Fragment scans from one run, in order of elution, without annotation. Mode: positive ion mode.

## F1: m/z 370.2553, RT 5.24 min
TOP, >50%: 370.2585
HIGH, 20-50%: 361.2541
MID, 5-20%: 162.9467, 222.0210, 262.2522
LOW, <5%: 88.1142, 118.9206, 353.2299, 353.2591, 353.3423

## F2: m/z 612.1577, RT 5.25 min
TOP, >50%: 281.0516, 297.0828, 355.0704, 612.1664
HIGH, 20-50%: 223.0631, 595.1417
MID, 5-20%: 207.0309, 299.0630, 371.0999, 373.0818

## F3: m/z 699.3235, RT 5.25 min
TOP, >50%: 184.0726, 516.4692, 640.4506, 697.5230
HIGH, 20-50%: 675.5199, 682.3807, 682.4101
MID, 5-20%: 593.2877, 640.4802, 654.4509

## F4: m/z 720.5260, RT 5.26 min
TOP, >50%: 621.3441, 720.5311
MID, 5-20%: 500.4788, 518.4926, 690.9975
LOW, <5%: 100.1132, 184.0728, 415.1783, 461.7842

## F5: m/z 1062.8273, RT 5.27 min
TOP, >50%: 701.5609, 723.5428, 1062.8154
HIGH, 20-50%: 1062.8413
MID, 5-20%: 184.0751, 664.4662, 700.5566, 723.5117, 724.5366, 781.4941

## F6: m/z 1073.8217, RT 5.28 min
TOP, >50%: 723.5396, 1073.8160
MID, 5-20%: 664.4607, 724.5385
LOW, <5%: 540.4768, 721.2465, 1070.3641

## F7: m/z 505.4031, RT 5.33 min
TOP, >50%: 505.4028
HIGH, 20-50%: 59.0632
MID, 5-20%: 115.0904, 445.3700
LOW, <5%: 100.1137, 167.0759

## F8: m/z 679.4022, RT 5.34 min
TOP, >50%: 184.0739
HIGH, 20-50%: 59.0629, 185.0760, 621.3424
MID, 5-20%: 186.0789, 677.2477, 677.4031
LOW, <5%: 621.3748, 677.2036

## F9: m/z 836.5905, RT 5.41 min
TOP, >50%: 778.5391
HIGH, 20-50%: 836.5912
MID, 5-20%: 184.0729

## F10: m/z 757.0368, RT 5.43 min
TOP, >50%: 711.5387, 757.0282
HIGH, 20-50%: 184.0732, 727.0119
MID, 5-20%: 528.4722, 619.4647, 652.4526, 652.4719, 712.5270, 726.0327

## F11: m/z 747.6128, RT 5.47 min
TOP, >50%: 184.0726, 689.5595
LOW, <5%: 575.5043, 729.5823

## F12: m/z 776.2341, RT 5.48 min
TOP, >50%: 776.2336
HIGH, 20-50%: 355.0709, 371.1019, 445.1184, 593.4529, 717.4454
MID, 5-20%: 281.0506, 429.0882, 503.1067, 741.1974

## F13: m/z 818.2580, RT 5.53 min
TOP, >50%: 731.5363
HIGH, 20-50%: 730.5352, 818.2589
MID, 5-20%: 179.1057, 184.0724, 219.1734, 759.4321, 801.5218
LOW, <5%: 220.1772, 752.5184

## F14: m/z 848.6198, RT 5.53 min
TOP, >50%: 506.4927, 789.5076, 830.5985
HIGH, 20-50%: 250.2528, 665.5043
MID, 5-20%: 184.0728, 524.5040, 731.5425, 752.5207, 831.5359

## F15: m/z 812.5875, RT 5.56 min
TOP, >50%: 754.5357
HIGH, 20-50%: 184.0728, 627.5234
MID, 5-20%: 626.5148, 752.5167
LOW, <5%: 552.5098, 671.4945, 693.4466, 794.5797, 794.6061

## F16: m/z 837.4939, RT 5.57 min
TOP, >50%: 837.4979
HIGH, 20-50%: 752.5183
MID, 5-20%: 693.4376, 779.5438
LOW, <5%: 184.0709, 569.4563, 652.5336, 652.5540, 793.5011, 819.5764

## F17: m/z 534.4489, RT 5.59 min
TOP, >50%: 88.1134, 534.4494
MID, 5-20%: 439.1320
LOW, <5%: 88.0759, 397.0290, 499.3074, 517.2452, 517.3680, 517.3992

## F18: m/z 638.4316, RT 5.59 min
TOP, >50%: 638.4328
HIGH, 20-50%: 88.1139, 621.3089
MID, 5-20%: 509.1855, 565.2506
LOW, <5%: 271.2043, 279.1142, 335.1789, 453.1179, 453.1356

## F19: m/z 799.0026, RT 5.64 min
TOP, >50%: 184.0728, 391.2892, 613.5212
HIGH, 20-50%: 780.5487, 780.5710
MID, 5-20%: 147.1211, 778.4950, 780.5184

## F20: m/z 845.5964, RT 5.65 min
TOP, >50%: 845.5873
HIGH, 20-50%: 758.5585
MID, 5-20%: 184.0734, 757.5527
LOW, <5%: 59.0632, 185.0777, 756.5425

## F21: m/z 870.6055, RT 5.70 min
TOP, >50%: 870.5948
MID, 5-20%: 184.0730, 783.5609
LOW, <5%: 781.5453, 782.5568, 802.5310, 810.4683, 811.4651, 812.5814, 839.5374

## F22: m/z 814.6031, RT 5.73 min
TOP, >50%: 756.5525
HIGH, 20-50%: 814.5963
MID, 5-20%: 184.0729
LOW, <5%: 755.4584, 780.5519, 781.5504

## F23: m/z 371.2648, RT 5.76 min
TOP, >50%: 371.2621
HIGH, 20-50%: 162.9469, 362.2606
MID, 5-20%: 222.0189, 264.2675
LOW, <5%: 118.9202, 129.0527, 136.9314, 239.1419, 252.1501

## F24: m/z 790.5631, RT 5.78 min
TOP, >50%: 703.5709, 790.5713
HIGH, 20-50%: 184.0722
LOW, <5%: 756.5497, 780.5529, 781.5557, 782.5601, 783.5680

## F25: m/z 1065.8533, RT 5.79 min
TOP, >50%: 703.5733, 725.5546
HIGH, 20-50%: 1065.8446
MID, 5-20%: 184.0724, 666.4830, 704.5724
LOW, <5%: 542.4841, 726.5482

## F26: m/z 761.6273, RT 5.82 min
TOP, >50%: 703.5732
HIGH, 20-50%: 184.0728

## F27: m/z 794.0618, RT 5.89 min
TOP, >50%: 184.0720, 782.5739
HIGH, 20-50%: 783.5647
MID, 5-20%: 502.3298, 621.4852, 622.4774, 706.5460, 746.4764, 792.0305, 794.0709

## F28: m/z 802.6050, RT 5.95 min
TOP, >50%: 219.1738, 619.4677, 743.4619, 744.5497
HIGH, 20-50%: 184.0722, 220.1774
MID, 5-20%: 597.4861, 603.5329, 785.5271
LOW, <5%: 146.9815

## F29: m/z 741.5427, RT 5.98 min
TOP, >50%: 600.5048, 741.5479
MID, 5-20%: 184.0726
LOW, <5%: 185.0765, 558.5085, 599.5002, 682.4996, 728.5694, 732.5502

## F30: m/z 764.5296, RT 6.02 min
TOP, >50%: 184.0733, 623.5027
LOW, <5%: 339.2912, 524.3159, 579.5354, 762.1224

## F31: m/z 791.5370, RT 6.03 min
TOP, >50%: 733.5572
HIGH, 20-50%: 184.0736
MID, 5-20%: 369.3522, 650.5290, 732.5505, 754.5396
LOW, <5%: 185.0753, 370.3544, 405.3935, 645.4915

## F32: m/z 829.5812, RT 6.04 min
TOP, >50%: 646.4883, 770.4810
MID, 5-20%: 624.5035, 645.4857, 769.4772
LOW, <5%: 184.0736

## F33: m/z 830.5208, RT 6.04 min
TOP, >50%: 647.4904, 771.4807
HIGH, 20-50%: 646.4846
MID, 5-20%: 184.0729, 625.5095, 645.4811, 770.4805
LOW, <5%: 827.9001

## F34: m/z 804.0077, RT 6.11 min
TOP, >50%: 184.0740, 745.4760, 782.5686, 783.5688
HIGH, 20-50%: 621.4840, 784.5751
MID, 5-20%: 185.0766, 758.5686
LOW, <5%: 146.9816, 599.5046

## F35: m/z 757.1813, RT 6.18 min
TOP, >50%: 184.0738
HIGH, 20-50%: 185.0718
MID, 5-20%: 732.5555

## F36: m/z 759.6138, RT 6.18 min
TOP, >50%: 184.0732
HIGH, 20-50%: 185.0754
MID, 5-20%: 125.0005, 184.9623, 757.1500
LOW, <5%: 86.0984, 184.8570, 496.3400, 497.3436, 576.5056

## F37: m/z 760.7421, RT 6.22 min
TOP, >50%: 184.0733, 185.0759
HIGH, 20-50%: 186.0776
MID, 5-20%: 125.0005, 758.1485
LOW, <5%: 86.0987, 497.3423, 498.3453

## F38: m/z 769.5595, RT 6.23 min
TOP, >50%: 758.5674
HIGH, 20-50%: 184.0734
MID, 5-20%: 597.4843, 721.4753, 759.5696
LOW, <5%: 185.0765, 575.5019, 761.5806

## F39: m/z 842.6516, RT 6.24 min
TOP, >50%: 784.5823
HIGH, 20-50%: 184.0733, 759.5704
LOW, <5%: 758.5686, 783.4918, 808.5835

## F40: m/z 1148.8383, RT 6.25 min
TOP, >50%: 758.5674, 780.5481
HIGH, 20-50%: 759.5708, 781.5564, 1148.8361
MID, 5-20%: 184.0765
LOW, <5%: 721.4753, 722.4874, 782.5612, 784.5827

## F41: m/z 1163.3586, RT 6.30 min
TOP, >50%: 784.5840
HIGH, 20-50%: 758.5654
MID, 5-20%: 184.0722, 759.5674, 785.5880

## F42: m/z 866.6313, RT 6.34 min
TOP, >50%: 808.5828
HIGH, 20-50%: 866.6287
MID, 5-20%: 184.0721, 606.5487

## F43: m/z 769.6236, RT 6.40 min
TOP, >50%: 580.5375
MID, 5-20%: 579.5345, 752.5517
LOW, <5%: 184.0734, 628.5278

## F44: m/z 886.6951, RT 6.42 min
TOP, >50%: 785.5870
MID, 5-20%: 184.0728, 784.5856, 886.6836
LOW, <5%: 185.0778, 786.5925

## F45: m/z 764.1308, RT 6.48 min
TOP, >50%: 579.5336
MID, 5-20%: 705.4818
LOW, <5%: 184.0729, 581.4877, 623.5038

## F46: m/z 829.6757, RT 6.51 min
TOP, >50%: 742.5721, 829.6760
HIGH, 20-50%: 184.0732
MID, 5-20%: 771.6016

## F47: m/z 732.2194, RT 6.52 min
TOP, >50%: 184.0731
MID, 5-20%: 185.0756
LOW, <5%: 124.9995, 714.5961

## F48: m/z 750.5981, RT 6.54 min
TOP, >50%: 609.5205
HIGH, 20-50%: 385.2735, 386.2767, 387.2793
MID, 5-20%: 184.0726, 364.2604, 365.2644, 366.2666
LOW, <5%: 608.5089, 732.5197

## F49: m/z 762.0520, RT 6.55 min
TOP, >50%: 184.0730
MID, 5-20%: 185.0760
LOW, <5%: 124.9997

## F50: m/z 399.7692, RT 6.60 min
TOP, >50%: 321.2099
HIGH, 20-50%: 399.7712
MID, 5-20%: 295.1953
LOW, <5%: 86.0978, 125.0003, 163.0125, 166.0604, 319.1905

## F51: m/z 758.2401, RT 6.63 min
TOP, >50%: 184.0736
MID, 5-20%: 185.0763
LOW, <5%: 125.0003, 740.6151

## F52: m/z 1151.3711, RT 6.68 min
TOP, >50%: 760.5850, 782.5648, 1151.3567
MID, 5-20%: 184.0725, 723.4898, 761.5909, 770.6002, 783.5672
LOW, <5%: 780.5684, 794.6125

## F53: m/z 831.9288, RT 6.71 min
TOP, >50%: 184.0728, 810.5925, 811.6029
HIGH, 20-50%: 744.5769, 744.6099, 786.6016, 812.6144
MID, 5-20%: 185.0743, 773.6058, 810.6298

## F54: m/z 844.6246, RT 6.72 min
TOP, >50%: 786.5993
HIGH, 20-50%: 844.6368
MID, 5-20%: 184.0731

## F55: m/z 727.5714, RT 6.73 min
TOP, >50%: 586.5278
HIGH, 20-50%: 337.2753, 338.2780
MID, 5-20%: 390.2775, 391.2807, 585.5222
LOW, <5%: 461.2834, 709.5436

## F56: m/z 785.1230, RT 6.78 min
TOP, >50%: 184.0726
MID, 5-20%: 185.0767
LOW, <5%: 86.0989, 124.9998, 186.0833, 761.5851, 766.5447, 782.5681, 783.6017, 785.1238

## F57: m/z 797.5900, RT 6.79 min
TOP, >50%: 786.5977
HIGH, 20-50%: 184.0733
MID, 5-20%: 185.0767, 625.5193, 749.5067, 787.6055
LOW, <5%: 502.3338, 603.5323, 788.5995, 790.6186

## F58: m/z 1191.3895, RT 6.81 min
TOP, >50%: 786.5983
HIGH, 20-50%: 787.6024, 808.5792, 809.5828, 810.5974, 1191.3883
MID, 5-20%: 184.0729, 788.5987
LOW, <5%: 749.5042, 811.6016

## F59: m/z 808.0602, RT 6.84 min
TOP, >50%: 184.0729, 625.5149, 749.5073, 786.5997, 787.5992
HIGH, 20-50%: 788.6074
MID, 5-20%: 603.5341
LOW, <5%: 146.9814, 185.0773, 805.9832

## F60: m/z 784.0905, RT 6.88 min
TOP, >50%: 184.0729
MID, 5-20%: 185.0767
LOW, <5%: 124.9993, 758.5694, 759.5837, 760.5764, 781.5480, 782.5617

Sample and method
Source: Homo sapiens
Treatment: rest
Clinical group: healthy control
Method: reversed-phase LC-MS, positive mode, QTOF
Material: plasma
Data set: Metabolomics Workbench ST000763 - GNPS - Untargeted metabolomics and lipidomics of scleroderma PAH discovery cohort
